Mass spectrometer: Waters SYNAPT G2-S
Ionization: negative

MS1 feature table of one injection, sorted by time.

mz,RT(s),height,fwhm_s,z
113.024,332,9.8e2,5,-
369.120,332,8.0e2,7,-
528.088,332,7.3e2,3,-
423.168,332,5.7e2,4,-
336.007,332,4.7e2,26,-
211.098,332,4.3e2,6,-
344.021,332,4.3e2,6,-
530.079,332,3.3e2,8,-
410.129,333,4.3e3,8,1
370.985,333,1.3e3,17,-
527.087,333,1.1e3,6,-
377.182,333,1.0e3,4,-
149.024,333,9.4e2,4,-
272.152,333,7.5e2,6,-
195.047,333,4.3e2,30,-
365.034,333,3.8e2,26,-
281.104,333,3.6e2,17,-
355.993,333,3.5e2,14,-
427.198,335,7.4e2,4,-
295.155,335,6.6e2,4,-
547.015,335,4.9e2,9,-
527.040,335,4.6e2,19,-
463.255,335,4.0e2,6,-
248.899,335,3.9e2,29,-
268.040,335,3.7e2,13,-
351.017,335,3.3e2,13,-
387.167,336,3.5e3,5,-
557.135,336,1.8e3,27,1
283.062,336,7.2e2,5,-
268.036,336,4.2e2,10,-
415.198,336,3.7e2,8,-
459.095,337,2.7e3,4,-
270.136,337,1.7e3,4,-
174.956,337,1.5e3,78,-
459.237,337,1.2e3,4,-
259.097,337,7.2e2,4,-
268.155,337,6.7e2,8,-
310.129,337,6.0e2,4,-
376.144,337,4.3e2,33,-
379.014,337,4.3e2,21,-
